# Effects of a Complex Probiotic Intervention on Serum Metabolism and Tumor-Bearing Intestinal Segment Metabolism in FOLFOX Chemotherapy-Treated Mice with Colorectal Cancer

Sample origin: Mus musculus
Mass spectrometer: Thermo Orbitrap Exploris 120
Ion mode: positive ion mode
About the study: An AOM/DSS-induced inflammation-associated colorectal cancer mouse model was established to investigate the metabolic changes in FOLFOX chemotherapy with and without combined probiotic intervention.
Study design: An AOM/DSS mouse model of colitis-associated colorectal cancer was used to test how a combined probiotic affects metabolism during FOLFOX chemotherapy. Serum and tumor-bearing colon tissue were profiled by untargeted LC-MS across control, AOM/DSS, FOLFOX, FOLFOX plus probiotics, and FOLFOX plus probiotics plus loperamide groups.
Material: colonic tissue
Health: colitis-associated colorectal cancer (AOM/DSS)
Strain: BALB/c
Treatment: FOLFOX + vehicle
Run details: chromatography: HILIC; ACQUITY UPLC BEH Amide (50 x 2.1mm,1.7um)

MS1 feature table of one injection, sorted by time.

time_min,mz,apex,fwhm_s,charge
1.94,327.141,9.8e5,9,-
1.94,428.337,9.8e5,3,-
1.94,535.215,8.1e5,3,-
1.94,357.188,4.7e5,11,-
1.94,492.308,3.6e5,3,-
1.94,397.183,3.3e5,5,-
1.95,485.235,2.3e6,3,-
1.95,285.083,2.0e6,4,-
1.95,120.102,1.7e6,6,-
1.95,332.096,1.2e6,9,-
1.95,170.117,1.1e6,5,-
1.95,188.128,9.8e5,5,-
1.95,171.149,9.6e5,73,-
1.95,377.145,9.5e5,3,-
1.95,746.373,8.9e5,3,1
1.95,153.041,8.4e5,3,-
1.95,543.223,7.3e5,2,-
1.95,313.098,5.9e5,3,-
1.95,404.142,4.7e5,9,-
1.95,297.124,4.6e5,3,-
1.95,269.103,4.6e5,5,-
1.95,81.045,3.5e5,27,-
1.95,390.162,2.5e5,5,-
1.95,300.217,2.4e5,4,-
1.95,392.105,2.4e5,4,-
1.96,349.096,2.9e6,3,1
1.96,520.316,1.9e6,3,1
1.96,380.131,1.5e6,9,-
1.96,508.412,9.0e5,3,-
1.96,734.410,8.9e5,3,1
1.96,744.355,8.9e5,3,1
1.96,736.425,5.0e5,3,1
1.96,516.248,4.3e5,3,-
1.96,436.282,4.1e5,4,-
1.96,490.291,3.6e5,3,-
1.96,292.091,3.3e5,6,-
1.96,452.127,3.3e5,5,-
1.96,560.336,2.7e5,3,-
1.97,310.201,3.0e6,3,1
1.97,476.275,2.4e6,3,1
1.97,492.248,1.6e6,3,1
1.97,248.168,1.0e6,3,-
1.97,584.372,7.2e5,3,-
1.97,210.110,3.4e5,5,-
1.97,490.327,3.3e5,3,-
1.97,582.449,3.3e5,3,-
1.97,158.012,3.2e5,9,-
1.97,231.141,2.9e5,3,-
1.98,402.321,1.7e6,3,1
1.98,452.277,1.4e6,3,1
1.98,128.143,1.1e6,16,-
1.98,488.311,7.9e5,3,-
1.98,294.091,6.6e5,15,-
1.98,504.285,4.2e5,3,-
1.98,402.206,3.1e5,7,-
1.98,357.117,2.5e5,3,-
1.98,151.075,2.3e5,3,-
1.98,264.107,2.2e5,9,-
1.99,288.217,2.4e6,3,1
1.99,83.060,2.3e6,34,1
1.99,358.259,9.0e5,3,-
1.99,174.102,6.0e5,7,-
1.99,296.127,5.2e5,3,-
1.99,400.306,2.8e5,3,-
1.99,292.053,2.8e5,7,-
1.99,332.164,2.8e5,6,-
1.99,411.057,2.3e5,7,-
1.99,407.996,2.3e5,7,-
1.99,123.055,2.2e5,15,-
2.00,454.328,1.7e6,4,1
2.00,462.296,9.4e5,3,-
2.00,392.022,6.7e5,10,-
2.00,478.270,4.6e5,3,-
2.00,708.395,4.2e5,3,-
2.00,289.150,3.9e5,3,-
2.00,149.071,3.6e5,30,-
2.00,313.052,3.0e5,10,-
2.00,650.396,2.4e5,16,-
2.01,198.062,1.4e6,4,-
2.01,127.098,5.9e5,7,-
2.01,282.112,5.0e5,3,-
2.01,410.290,4.2e5,3,-
2.03,376.047,4.9e5,11,-
2.03,172.083,3.9e5,5,-
2.03,308.139,2.6e5,3,-
2.03,104.992,2.5e5,5,-
2.04,258.108,1.7e6,4,-
2.04,126.066,8.2e5,8,-
2.04,526.189,5.5e5,3,-
2.04,124.024,4.8e5,7,-
2.04,184.003,4.7e5,13,-
2.04,184.144,4.4e5,16,-
2.04,280.090,3.4e5,4,-
2.04,200.997,3.3e5,8,-
2.04,332.218,2.9e5,7,-
2.04,369.152,2.8e5,3,-
2.04,296.064,2.7e5,3,-
2.05,374.290,8.0e5,3,-
2.05,177.066,3.2e5,15,-
2.06,274.274,2.0e6,4,1
